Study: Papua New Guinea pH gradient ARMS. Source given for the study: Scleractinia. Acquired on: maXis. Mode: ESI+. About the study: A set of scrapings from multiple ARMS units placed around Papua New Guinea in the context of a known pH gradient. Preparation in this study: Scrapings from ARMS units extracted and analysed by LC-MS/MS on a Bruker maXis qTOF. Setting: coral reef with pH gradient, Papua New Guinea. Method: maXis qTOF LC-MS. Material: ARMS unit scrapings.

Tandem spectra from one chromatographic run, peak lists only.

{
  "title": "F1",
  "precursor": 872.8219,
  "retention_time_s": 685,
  "peak_list": [[158.963, 22], [226.953, 100], [226.981, 14], [294.935, 19], [294.974, 12], [301.249, 14], [332.936, 11], [362.931, 43], [370.095, 19], [420.897, 14], [430.916, 34], [431.939, 13], [432.903, 12], [446.895, 11], [462.867, 11], [499.893, 11], [515.887, 11], [544.935, 14], [566.879, 43], [634.883, 18], [711.196, 11], [736.921, 12], [770.863, 27], [772.899, 11], [809.853, 11], [838.853, 13], [838.938, 12], [869.662, 11]]
}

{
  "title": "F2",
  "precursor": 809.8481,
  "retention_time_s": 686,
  "peak_list": [[129.989, 16], [134.103, 15], [150.127, 45], [158.963, 15], [200.957, 16], [226.955, 100], [227.955, 16], [265.964, 52], [294.938, 27], [310.907, 15], [336.929, 47], [362.927, 44], [393.298, 15], [400.657, 17], [401.940, 43], [430.922, 34], [431.910, 15], [441.250, 18], [447.897, 18], [469.920, 28], [472.906, 38], [515.892, 18], [540.903, 15], [541.868, 15], [566.885, 15], [608.865, 15], [610.894, 19], [635.883, 16]]
}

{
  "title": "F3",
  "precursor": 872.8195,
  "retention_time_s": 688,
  "peak_list": [[158.966, 25], [226.952, 100], [227.953, 13], [260.018, 12], [294.943, 12], [430.920, 42], [431.927, 12], [498.915, 25], [500.899, 17], [537.217, 11], [540.886, 12], [566.920, 23], [568.886, 12], [570.977, 11], [598.853, 12], [600.905, 12], [603.215, 11], [634.896, 13], [676.870, 10], [702.878, 36], [705.871, 16], [733.478, 12], [770.854, 16], [771.864, 11], [797.823, 15], [802.806, 11], [844.584, 12], [867.860, 14]]
}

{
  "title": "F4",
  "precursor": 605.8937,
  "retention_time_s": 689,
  "peak_list": [[129.986, 18], [130.990, 13], [158.963, 15], [159.967, 16], [197.984, 26], [198.952, 17], [198.974, 17], [200.239, 12], [200.952, 100], [215.987, 13], [221.972, 24], [226.951, 59], [227.951, 19], [238.941, 14], [252.123, 13], [265.963, 41], [268.931, 17], [302.144, 13], [321.199, 19], [336.929, 28], [337.929, 13], [370.919, 16], [378.895, 16], [430.906, 14], [434.885, 14], [563.289, 15], [603.548, 16], [604.296, 14]]
}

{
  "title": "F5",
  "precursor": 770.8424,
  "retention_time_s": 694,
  "peak_list": [[129.993, 3], [158.964, 9], [159.966, 2], [181.050, 3], [226.951, 100], [227.010, 3], [227.046, 2], [227.957, 7], [294.940, 22], [357.894, 3], [362.926, 39], [363.928, 7], [364.932, 3], [383.027, 3], [420.894, 3], [430.918, 37], [430.965, 3], [431.918, 8], [498.907, 14], [566.890, 5], [568.002, 3], [638.854, 3], [641.150, 3], [645.092, 3], [702.853, 4], [702.900, 3], [730.831, 3], [734.581, 3]]
}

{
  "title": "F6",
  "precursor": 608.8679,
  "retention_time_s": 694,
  "peak_list": [[129.987, 13], [158.962, 21], [197.978, 27], [200.949, 100], [216.927, 9], [226.950, 62], [227.968, 18], [237.118, 13], [239.955, 13], [243.936, 12], [265.967, 22], [266.963, 11], [268.933, 11], [285.013, 14], [294.942, 12], [298.914, 10], [336.925, 18], [337.947, 19], [339.155, 10], [362.913, 14], [376.940, 12], [407.047, 9], [457.188, 10], [499.905, 9], [522.606, 11], [567.395, 10], [605.914, 13], [606.934, 14]]
}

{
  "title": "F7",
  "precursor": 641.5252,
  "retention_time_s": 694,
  "peak_list": [[121.058, 39], [158.966, 64], [200.959, 72], [216.921, 31], [226.951, 100], [228.217, 29], [243.929, 35], [257.922, 38], [265.971, 60], [336.050, 39], [336.938, 34], [362.929, 65], [375.936, 32], [378.897, 35], [395.133, 38], [401.939, 31], [417.338, 32], [430.917, 33], [430.954, 40], [434.892, 37], [437.186, 32], [472.904, 32], [473.944, 32], [552.911, 32], [603.389, 42], [620.368, 29], [639.372, 68], [639.599, 29]]
}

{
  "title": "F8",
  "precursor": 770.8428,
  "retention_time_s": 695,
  "peak_list": [[115.879, 3], [158.975, 15], [226.968, 100], [227.970, 4], [228.975, 3], [254.915, 3], [256.962, 4], [257.955, 3], [285.129, 3], [292.941, 3], [294.962, 19], [295.963, 4], [362.954, 71], [363.952, 7], [364.975, 3], [368.733, 3], [414.302, 4], [430.949, 42], [431.958, 5], [433.113, 3], [498.939, 9], [499.005, 3], [511.445, 4], [560.962, 4], [566.939, 7], [634.940, 7], [635.909, 3], [702.928, 5]]
}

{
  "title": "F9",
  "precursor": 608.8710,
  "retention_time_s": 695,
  "peak_list": [[90.986, 15], [200.965, 69], [202.975, 17], [226.968, 100], [227.976, 18], [242.945, 15], [265.985, 31], [268.969, 27], [270.994, 33], [336.957, 100], [362.955, 31], [363.015, 14], [367.225, 15], [391.339, 18], [401.982, 14], [402.965, 19], [404.860, 15], [404.949, 65], [405.967, 17], [430.949, 24], [437.232, 17], [446.923, 23], [465.242, 14], [472.929, 14], [473.958, 14], [475.255, 17], [540.944, 16], [606.461, 19]]
}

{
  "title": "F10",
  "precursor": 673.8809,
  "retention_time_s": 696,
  "peak_list": [[106.957, 13], [149.035, 19], [158.972, 29], [197.988, 14], [200.969, 100], [201.979, 19], [203.052, 16], [216.935, 15], [226.968, 69], [227.971, 18], [239.979, 13], [265.982, 62], [266.038, 16], [268.965, 17], [270.010, 19], [276.958, 14], [284.937, 16], [332.289, 16], [336.952, 29], [352.928, 13], [362.959, 26], [369.104, 18], [401.964, 13], [430.950, 13], [432.960, 17], [498.936, 17], [499.948, 16], [502.920, 17]]
}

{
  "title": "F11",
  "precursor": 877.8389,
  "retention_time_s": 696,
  "peak_list": [[135.062, 13], [218.938, 13], [225.241, 15], [226.968, 100], [294.958, 17], [362.958, 23], [363.959, 17], [401.963, 39], [413.290, 14], [430.953, 27], [431.958, 13], [441.972, 18], [446.919, 16], [469.960, 52], [472.942, 37], [498.953, 14], [505.888, 13], [538.037, 12], [568.928, 13], [608.919, 13], [702.928, 13], [711.901, 13], [719.899, 13], [720.951, 13], [761.895, 13], [770.887, 18], [840.568, 12], [875.783, 25]]
}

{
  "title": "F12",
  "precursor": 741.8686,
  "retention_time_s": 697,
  "peak_list": [[130.016, 20], [159.002, 24], [200.997, 17], [227.007, 94], [257.018, 18], [266.024, 100], [283.217, 19], [295.003, 36], [311.069, 15], [335.043, 16], [337.010, 41], [363.012, 38], [402.033, 42], [403.066, 15], [404.035, 16], [405.005, 39], [431.015, 32], [436.954, 16], [437.275, 16], [441.033, 15], [444.039, 22], [473.027, 17], [488.964, 17], [504.989, 16], [541.019, 16], [546.152, 15], [557.095, 15], [651.023, 15]]
}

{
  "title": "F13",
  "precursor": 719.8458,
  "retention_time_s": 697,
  "peak_list": [[159.001, 62], [174.982, 18], [201.007, 18], [227.003, 100], [242.982, 45], [243.995, 43], [245.163, 20], [252.934, 18], [263.233, 19], [266.019, 19], [301.272, 21], [305.311, 18], [311.094, 19], [312.004, 31], [352.979, 19], [363.007, 35], [363.012, 37], [398.373, 20], [402.021, 25], [431.009, 52], [448.015, 17], [473.020, 18], [499.021, 18], [530.996, 22], [534.014, 21], [562.454, 17], [567.022, 21], [674.065, 19]]
}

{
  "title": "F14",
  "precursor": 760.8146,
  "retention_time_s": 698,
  "peak_list": [[135.042, 11], [159.007, 21], [201.003, 11], [216.982, 12], [218.972, 13], [227.010, 100], [229.758, 11], [242.995, 13], [295.019, 14], [337.160, 15], [352.998, 15], [377.417, 12], [393.398, 13], [405.033, 17], [406.029, 11], [422.996, 18], [473.063, 16], [484.123, 12], [486.043, 11], [499.034, 16], [571.024, 12], [609.046, 11], [660.999, 12], [690.695, 12], [693.763, 12], [693.792, 14], [729.012, 12], [745.056, 11]]
}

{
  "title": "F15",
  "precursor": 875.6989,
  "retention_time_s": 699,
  "peak_list": [[159.004, 22], [227.012, 100], [228.016, 11], [255.012, 11], [266.033, 15], [294.714, 13], [303.049, 15], [328.983, 11], [337.017, 12], [363.025, 44], [363.062, 14], [365.015, 12], [402.046, 31], [404.046, 13], [431.032, 36], [470.049, 25], [475.060, 12], [489.010, 18], [499.038, 23], [538.053, 12], [541.039, 12], [542.050, 15], [547.015, 12], [567.051, 22], [606.064, 21], [635.045, 22], [771.054, 26], [839.060, 20]]
}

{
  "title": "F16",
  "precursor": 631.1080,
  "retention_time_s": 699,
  "peak_list": [[107.997, 4], [159.007, 28], [216.976, 3], [227.013, 100], [245.877, 3], [268.165, 4], [295.016, 14], [298.977, 2], [337.014, 3], [349.999, 3], [354.014, 4], [355.990, 4], [363.026, 6], [366.161, 2], [409.357, 4], [421.029, 4], [431.028, 9], [499.043, 5], [502.277, 3], [531.586, 6], [557.004, 3], [561.037, 3], [562.287, 4], [567.036, 3], [621.682, 4], [627.023, 3], [628.663, 4], [628.744, 3]]
}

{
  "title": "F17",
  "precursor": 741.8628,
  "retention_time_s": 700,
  "peak_list": [[135.029, 21], [158.991, 34], [198.010, 16], [200.990, 47], [216.968, 16], [226.993, 78], [227.075, 20], [266.012, 65], [267.020, 16], [294.039, 17], [294.937, 17], [294.995, 38], [336.990, 100], [362.992, 28], [402.022, 32], [404.996, 60], [420.955, 16], [431.007, 48], [437.965, 15], [479.389, 21], [481.657, 27], [515.993, 16], [567.006, 21], [603.187, 21], [626.969, 17], [647.996, 16], [651.023, 15], [739.804, 20]]
}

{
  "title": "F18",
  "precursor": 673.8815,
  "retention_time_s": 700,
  "peak_list": [[130.013, 22], [158.994, 22], [159.027, 17], [160.002, 18], [200.991, 52], [202.993, 12], [216.959, 11], [222.022, 19], [226.995, 64], [242.964, 15], [242.989, 19], [248.204, 11], [266.016, 49], [277.231, 15], [294.994, 21], [333.267, 13], [336.989, 100], [337.997, 12], [363.004, 15], [378.989, 13], [379.998, 11], [398.024, 12], [432.012, 12], [447.977, 12], [473.272, 16], [514.990, 13], [641.047, 19], [670.830, 12]]
}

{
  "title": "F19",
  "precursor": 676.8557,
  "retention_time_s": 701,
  "peak_list": [[106.957, 13], [150.137, 14], [158.982, 12], [200.971, 23], [226.977, 52], [265.994, 17], [268.964, 14], [268.997, 19], [305.209, 12], [310.952, 14], [312.955, 14], [333.987, 18], [334.038, 14], [336.963, 100], [338.267, 19], [362.976, 14], [375.987, 18], [393.238, 13], [401.982, 13], [404.955, 35], [469.988, 14], [472.960, 20], [477.005, 12], [498.959, 17], [515.944, 14], [529.078, 13], [566.951, 32], [579.954, 14]]
}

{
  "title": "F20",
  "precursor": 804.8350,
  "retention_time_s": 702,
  "peak_list": [[226.958, 100], [227.962, 28], [232.903, 11], [242.932, 12], [257.890, 12], [298.006, 12], [362.941, 44], [365.237, 11], [381.301, 11], [404.940, 12], [430.923, 27], [437.197, 11], [462.908, 11], [498.927, 39], [530.857, 12], [531.130, 13], [558.862, 12], [566.902, 20], [616.594, 13], [626.872, 17], [634.899, 18], [669.188, 12], [669.313, 11], [702.883, 18], [734.823, 12], [735.913, 12], [748.938, 13], [770.884, 32]]
}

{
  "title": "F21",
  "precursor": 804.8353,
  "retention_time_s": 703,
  "peak_list": [[158.963, 31], [226.951, 81], [227.958, 15], [228.947, 15], [294.929, 15], [362.921, 58], [393.207, 19], [394.855, 16], [408.246, 18], [430.741, 21], [430.911, 70], [431.919, 15], [493.245, 14], [498.897, 100], [530.875, 14], [540.886, 14], [566.887, 19], [567.340, 18], [597.845, 14], [601.091, 17], [608.879, 17], [669.194, 14], [702.853, 25], [702.923, 14], [733.580, 15], [736.974, 20], [770.863, 34], [801.125, 14]]
}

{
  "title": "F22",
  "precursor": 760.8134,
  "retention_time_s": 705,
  "peak_list": [[158.960, 22], [208.942, 23], [216.920, 75], [226.948, 100], [265.968, 21], [286.899, 21], [294.940, 18], [324.170, 25], [336.923, 24], [352.892, 72], [353.111, 18], [354.894, 19], [362.204, 19], [362.922, 49], [404.909, 28], [420.887, 26], [430.919, 28], [472.897, 21], [476.205, 24], [498.923, 23], [502.871, 21], [515.890, 19], [566.883, 18], [605.915, 21], [606.841, 26], [706.837, 27], [730.799, 28], [738.086, 28]]
}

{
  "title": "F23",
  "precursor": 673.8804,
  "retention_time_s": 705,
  "peak_list": [[129.989, 24], [158.962, 33], [165.088, 14], [193.082, 14], [197.971, 16], [200.949, 60], [222.979, 17], [226.949, 100], [228.947, 17], [235.091, 18], [242.922, 13], [243.933, 12], [264.925, 12], [265.960, 41], [266.956, 25], [268.958, 14], [271.047, 13], [273.181, 12], [321.107, 12], [336.922, 21], [362.925, 20], [369.199, 15], [378.922, 12], [402.939, 13], [404.917, 22], [430.910, 13], [437.874, 12], [671.558, 20]]
}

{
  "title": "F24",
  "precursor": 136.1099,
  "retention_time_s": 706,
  "peak_list": [[91.052, 5], [92.057, 5], [93.066, 5], [94.064, 5], [95.089, 3], [103.051, 5], [104.051, 5], [105.061, 5], [106.065, 21], [107.069, 4], [118.062, 4], [119.072, 3], [119.107, 5], [120.080, 38], [120.956, 3], [121.087, 100], [122.022, 2], [122.090, 11], [124.073, 6], [131.040, 3], [131.072, 4], [132.081, 4], [134.095, 17], [136.110, 18]]
}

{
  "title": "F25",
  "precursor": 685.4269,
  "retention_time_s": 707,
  "peak_list": [[158.961, 13], [197.976, 7], [226.949, 30], [227.942, 6], [241.964, 6], [298.907, 7], [307.208, 6], [307.952, 6], [324.205, 8], [362.927, 12], [378.894, 8], [401.952, 9], [411.165, 6], [416.997, 6], [422.898, 8], [430.910, 10], [447.908, 7], [459.873, 6], [469.922, 6], [472.896, 7], [516.957, 6], [532.484, 8], [639.231, 6], [675.606, 7], [682.462, 7], [683.424, 7], [683.603, 6], [685.432, 100]]
}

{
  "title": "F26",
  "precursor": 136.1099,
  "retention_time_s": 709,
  "peak_list": [[92.056, 5], [93.055, 5], [95.083, 5], [102.045, 3], [103.054, 5], [104.049, 4], [105.068, 5], [106.064, 16], [106.080, 4], [107.069, 6], [108.085, 4], [117.052, 10], [117.067, 4], [118.064, 3], [120.080, 46], [121.041, 2], [121.087, 100], [121.135, 4], [121.907, 2], [122.059, 4], [122.088, 9], [134.094, 22], [136.110, 35]]
}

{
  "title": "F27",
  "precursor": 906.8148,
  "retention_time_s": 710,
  "peak_list": [[82.997, 18], [158.958, 15], [226.949, 70], [227.034, 13], [240.189, 35], [243.939, 13], [244.928, 15], [249.153, 16], [362.920, 23], [364.934, 14], [430.907, 52], [431.887, 14], [498.899, 81], [498.966, 13], [566.882, 78], [567.883, 16], [634.868, 100], [635.870, 19], [699.129, 15], [702.858, 80], [703.845, 20], [704.839, 19], [769.183, 13], [770.854, 65], [838.834, 13], [902.719, 14], [903.716, 15], [904.741, 13]]
}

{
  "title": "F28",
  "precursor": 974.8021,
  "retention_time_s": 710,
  "peak_list": [[129.986, 11], [158.959, 10], [226.948, 85], [227.952, 12], [230.006, 10], [242.930, 15], [294.927, 29], [312.142, 10], [362.918, 57], [363.922, 12], [430.907, 100], [431.912, 12], [471.928, 12], [498.893, 86], [566.885, 49], [567.893, 29], [568.891, 13], [609.894, 15], [634.868, 46], [635.864, 11], [702.372, 12], [702.859, 37], [704.843, 15], [744.832, 9], [770.843, 14], [902.728, 13], [904.731, 13], [971.694, 10]]
}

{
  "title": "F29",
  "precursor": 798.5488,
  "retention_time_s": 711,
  "peak_list": [[121.088, 15], [136.109, 100], [137.111, 18], [158.963, 10], [216.917, 4], [218.915, 4], [226.946, 12], [240.945, 5], [255.928, 5], [265.951, 4], [294.926, 4], [363.927, 5], [401.917, 6], [404.915, 5], [412.843, 4], [430.905, 7], [437.175, 5], [461.062, 5], [468.855, 5], [498.883, 4], [547.874, 4], [556.859, 4], [566.876, 4], [676.849, 5], [686.461, 5], [687.431, 8], [702.877, 5], [719.838, 5]]
}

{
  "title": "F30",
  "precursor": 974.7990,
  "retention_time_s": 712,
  "peak_list": [[158.962, 11], [226.948, 100], [227.948, 14], [294.934, 16], [309.123, 11], [311.927, 11], [313.155, 12], [313.225, 10], [362.923, 54], [363.316, 12], [409.160, 10], [430.909, 94], [431.911, 12], [432.912, 10], [468.838, 12], [498.896, 90], [499.906, 10], [566.886, 61], [567.892, 11], [568.895, 16], [632.578, 10], [634.867, 66], [635.867, 9], [702.858, 19], [702.970, 9], [770.832, 12], [773.948, 9], [838.843, 13]]
}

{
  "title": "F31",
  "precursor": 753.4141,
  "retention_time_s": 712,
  "peak_list": [[158.963, 12], [226.947, 34], [228.948, 8], [241.198, 11], [284.911, 11], [294.935, 10], [337.053, 11], [362.873, 12], [372.966, 10], [404.912, 9], [430.904, 12], [448.909, 10], [481.903, 10], [499.898, 10], [537.909, 9], [567.889, 9], [611.882, 9], [685.426, 100], [686.430, 88], [686.512, 10], [687.409, 10], [687.459, 19], [688.492, 11], [689.385, 9], [702.843, 9], [709.374, 23], [710.369, 17], [711.380, 9]]
}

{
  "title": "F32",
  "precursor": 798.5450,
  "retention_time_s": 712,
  "peak_list": [[120.075, 10], [134.094, 11], [134.999, 8], [136.109, 100], [137.113, 16], [137.134, 11], [138.103, 9], [158.961, 9], [226.946, 24], [242.920, 8], [257.932, 8], [259.917, 8], [265.953, 14], [295.933, 8], [353.060, 7], [354.880, 10], [362.922, 20], [388.843, 9], [401.934, 7], [420.897, 9], [430.923, 12], [479.203, 7], [524.876, 8], [545.915, 8], [685.419, 16], [686.430, 8], [706.838, 8], [760.854, 10]]
}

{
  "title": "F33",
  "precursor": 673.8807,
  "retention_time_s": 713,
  "peak_list": [[129.990, 15], [149.020, 15], [158.962, 30], [200.948, 100], [205.075, 18], [226.946, 72], [226.981, 19], [227.949, 15], [242.917, 22], [243.938, 15], [265.958, 52], [268.962, 13], [270.967, 13], [294.934, 14], [298.920, 17], [311.010, 15], [336.925, 37], [340.188, 13], [362.919, 29], [378.895, 15], [401.056, 16], [401.925, 13], [404.906, 32], [404.952, 18], [443.905, 18], [488.369, 18], [608.397, 18], [611.420, 13]]
}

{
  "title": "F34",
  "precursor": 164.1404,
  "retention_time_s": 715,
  "peak_list": [[91.057, 10], [92.056, 10], [93.073, 9], [106.065, 12], [107.078, 12], [108.098, 10], [116.048, 12], [120.081, 39], [121.088, 14], [122.086, 13], [131.068, 9], [133.076, 10], [134.097, 62], [135.104, 100], [136.105, 10], [148.110, 50], [149.119, 51], [158.099, 8], [164.143, 32]]
}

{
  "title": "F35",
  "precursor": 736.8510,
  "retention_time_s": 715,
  "peak_list": [[158.963, 44], [226.951, 100], [227.962, 14], [266.959, 14], [289.112, 12], [294.943, 13], [354.884, 11], [362.922, 44], [413.185, 10], [430.912, 55], [432.922, 12], [462.878, 10], [464.060, 17], [498.901, 24], [499.888, 11], [529.997, 12], [533.867, 10], [566.884, 28], [567.894, 11], [587.190, 10], [598.826, 10], [600.870, 12], [634.875, 23], [635.863, 10], [694.860, 10], [702.864, 31], [703.888, 12], [733.308, 10]]
}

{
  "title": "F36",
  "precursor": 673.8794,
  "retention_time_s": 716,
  "peak_list": [[129.986, 14], [132.987, 12], [158.963, 23], [190.926, 10], [200.950, 34], [226.951, 100], [227.955, 14], [232.889, 11], [265.961, 37], [265.997, 15], [266.964, 19], [268.963, 12], [294.946, 11], [295.951, 10], [322.930, 13], [336.926, 22], [362.917, 28], [380.860, 13], [401.915, 11], [404.912, 12], [430.906, 9], [445.308, 9], [446.897, 10], [472.893, 16], [502.894, 10], [556.876, 12], [583.872, 9], [671.510, 15]]
}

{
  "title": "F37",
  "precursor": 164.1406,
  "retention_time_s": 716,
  "peak_list": [[72.060, 3], [104.062, 5], [107.084, 7], [110.096, 5], [120.092, 15], [121.100, 9], [122.107, 7], [133.094, 9], [134.109, 100], [134.169, 2], [135.088, 6], [135.118, 46], [135.140, 8], [136.120, 7], [137.103, 5], [148.126, 10], [149.135, 33], [150.140, 9]]
}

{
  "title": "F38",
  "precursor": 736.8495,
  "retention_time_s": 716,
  "peak_list": [[158.976, 23], [226.974, 100], [228.977, 11], [242.951, 12], [294.970, 14], [310.944, 10], [354.927, 14], [362.963, 58], [363.957, 11], [379.951, 14], [381.334, 15], [406.959, 13], [424.960, 12], [430.959, 63], [431.989, 11], [432.975, 13], [438.229, 15], [460.948, 13], [495.931, 13], [498.955, 52], [566.940, 33], [634.944, 36], [635.976, 12], [636.018, 11], [679.637, 12], [702.944, 40], [733.597, 12], [734.568, 13]]
}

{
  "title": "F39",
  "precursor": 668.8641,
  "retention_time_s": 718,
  "peak_list": [[123.966, 6], [158.993, 24], [159.995, 7], [226.992, 100], [266.011, 7], [277.199, 8], [294.990, 7], [362.999, 38], [363.991, 12], [364.998, 6], [376.998, 8], [393.389, 7], [402.344, 8], [430.993, 48], [432.273, 8], [446.992, 8], [448.964, 7], [464.154, 7], [465.303, 12], [498.993, 31], [499.992, 15], [566.992, 14], [567.997, 7], [568.993, 7], [570.005, 9], [580.008, 7], [601.296, 7], [634.996, 12]]
}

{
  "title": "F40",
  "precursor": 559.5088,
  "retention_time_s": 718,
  "peak_list": [[130.010, 21], [158.993, 47], [162.970, 18], [163.896, 21], [200.984, 35], [216.965, 61], [218.955, 42], [218.979, 28], [219.176, 20], [221.970, 15], [226.994, 100], [230.006, 28], [230.961, 26], [289.186, 8], [298.967, 20], [349.061, 19], [352.958, 22], [385.153, 27], [410.373, 26], [417.459, 24], [425.205, 22], [441.174, 21], [499.525, 25], [551.618, 25]]
}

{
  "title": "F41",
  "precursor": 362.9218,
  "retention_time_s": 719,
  "peak_list": [[65.063, 10], [90.991, 41], [158.988, 100], [159.939, 4], [160.998, 12], [161.036, 9], [226.986, 27], [227.100, 7], [227.262, 8], [230.097, 36], [231.107, 13], [232.094, 10], [233.841, 4], [240.093, 12], [242.088, 12], [279.177, 16], [317.234, 9], [360.414, 13], [361.223, 6], [361.273, 14], [361.318, 21]]
}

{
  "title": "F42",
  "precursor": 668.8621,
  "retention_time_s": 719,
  "peak_list": [[158.987, 42], [200.984, 8], [226.986, 100], [259.000, 7], [266.009, 7], [294.989, 15], [298.961, 11], [336.995, 6], [362.987, 38], [363.036, 10], [363.989, 13], [378.962, 7], [420.954, 6], [430.984, 57], [431.988, 11], [456.219, 7], [498.983, 28], [499.962, 6], [499.997, 11], [566.987, 11], [567.977, 9], [568.984, 7], [608.974, 7], [634.000, 7], [634.979, 30], [665.745, 6], [666.084, 10], [666.418, 6]]
}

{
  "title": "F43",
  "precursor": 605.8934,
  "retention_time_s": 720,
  "peak_list": [[106.968, 13], [128.974, 15], [130.010, 48], [158.989, 28], [195.030, 14], [198.008, 15], [200.984, 100], [226.989, 59], [232.962, 18], [233.148, 16], [236.120, 15], [266.005, 85], [269.002, 13], [294.987, 12], [310.987, 12], [317.138, 15], [322.946, 11], [331.297, 14], [336.985, 41], [381.407, 14], [398.972, 12], [401.325, 10], [435.966, 18], [447.996, 11], [474.977, 17], [529.528, 14], [538.908, 13], [603.526, 18]]
}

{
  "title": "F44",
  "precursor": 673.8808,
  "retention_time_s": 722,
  "peak_list": [[129.998, 14], [130.014, 14], [141.071, 12], [158.986, 37], [197.996, 15], [200.975, 56], [216.942, 12], [226.974, 100], [242.962, 14], [265.992, 51], [267.998, 13], [272.011, 20], [294.969, 13], [295.963, 15], [303.229, 12], [333.982, 13], [336.963, 42], [362.971, 19], [405.086, 13], [405.166, 14], [426.690, 24], [430.953, 18], [432.983, 12], [498.959, 14], [502.924, 15], [506.931, 16], [579.980, 13], [640.531, 15]]
}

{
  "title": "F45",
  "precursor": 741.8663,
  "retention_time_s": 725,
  "peak_list": [[158.972, 35], [200.964, 38], [216.937, 19], [226.964, 100], [227.967, 14], [233.165, 18], [249.160, 15], [265.976, 61], [266.992, 15], [294.967, 29], [322.257, 13], [336.944, 15], [362.946, 54], [373.948, 15], [401.962, 28], [404.943, 40], [421.064, 16], [430.952, 27], [431.960, 13], [432.949, 15], [444.945, 15], [447.921, 15], [465.256, 14], [514.909, 13], [540.945, 17], [575.876, 13], [583.019, 20], [651.928, 14]]
}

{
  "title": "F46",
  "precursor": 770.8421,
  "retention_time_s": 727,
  "peak_list": [[158.965, 12], [226.954, 100], [227.959, 6], [228.959, 3], [273.078, 2], [294.943, 11], [295.947, 5], [352.886, 2], [362.931, 37], [363.937, 5], [430.919, 27], [430.981, 2], [431.922, 2], [450.326, 2], [498.912, 10], [513.950, 2], [566.900, 6], [567.911, 2], [568.882, 3], [634.880, 5], [728.869, 3]]
}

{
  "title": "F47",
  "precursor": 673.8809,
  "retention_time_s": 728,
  "peak_list": [[129.992, 54], [158.968, 18], [197.972, 18], [197.995, 22], [200.954, 71], [218.921, 15], [226.954, 100], [228.959, 20], [242.927, 14], [265.965, 95], [268.970, 22], [330.243, 17], [336.930, 52], [343.174, 15], [362.931, 18], [363.926, 16], [378.906, 15], [379.027, 21], [401.937, 31], [404.917, 23], [430.920, 28], [440.957, 17], [447.905, 18], [469.924, 14], [473.906, 16], [514.983, 16], [535.259, 23], [632.070, 16]]
}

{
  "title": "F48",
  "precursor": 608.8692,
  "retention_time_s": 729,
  "peak_list": [[150.138, 11], [158.965, 23], [198.959, 10], [200.959, 21], [215.145, 12], [226.956, 35], [242.939, 11], [243.958, 12], [244.922, 10], [249.120, 15], [265.969, 42], [266.973, 14], [267.995, 18], [270.983, 17], [294.948, 13], [310.935, 11], [333.966, 11], [336.937, 100], [337.946, 11], [338.974, 16], [362.938, 17], [402.958, 14], [404.926, 24], [406.921, 10], [447.916, 11], [553.005, 11], [556.882, 12], [566.901, 11]]
}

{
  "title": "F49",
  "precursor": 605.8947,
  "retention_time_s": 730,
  "peak_list": [[90.979, 13], [129.990, 15], [149.126, 13], [158.967, 11], [174.951, 11], [177.095, 11], [197.977, 50], [200.955, 100], [201.062, 14], [201.954, 15], [226.956, 89], [250.161, 11], [265.970, 73], [267.067, 11], [267.097, 14], [278.187, 15], [295.111, 12], [315.168, 11], [333.979, 11], [336.938, 17], [354.070, 16], [375.896, 12], [378.916, 12], [437.185, 11], [446.968, 15], [454.893, 11], [466.860, 13], [587.394, 19]]
}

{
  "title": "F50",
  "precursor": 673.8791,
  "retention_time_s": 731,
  "peak_list": [[106.959, 14], [108.955, 14], [129.999, 13], [131.001, 14], [136.121, 16], [158.983, 29], [160.050, 15], [199.973, 12], [200.965, 51], [226.967, 100], [247.155, 11], [265.984, 52], [266.989, 19], [267.993, 14], [268.984, 13], [277.266, 12], [301.199, 12], [336.952, 20], [362.952, 19], [379.955, 13], [401.022, 13], [401.964, 17], [404.944, 13], [430.955, 12], [566.932, 16], [624.414, 16], [641.917, 14], [670.521, 13]]
}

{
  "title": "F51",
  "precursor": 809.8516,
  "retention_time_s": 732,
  "peak_list": [[129.999, 15], [150.147, 80], [151.153, 15], [158.981, 29], [226.982, 100], [242.951, 48], [266.000, 54], [266.995, 16], [268.000, 19], [334.003, 16], [336.974, 23], [355.228, 17], [362.976, 41], [363.251, 15], [377.005, 16], [378.963, 15], [401.996, 18], [404.965, 18], [430.970, 16], [431.968, 15], [469.983, 58], [472.962, 41], [479.930, 15], [498.967, 14], [537.992, 22], [566.969, 24], [634.975, 14], [760.935, 16]]
}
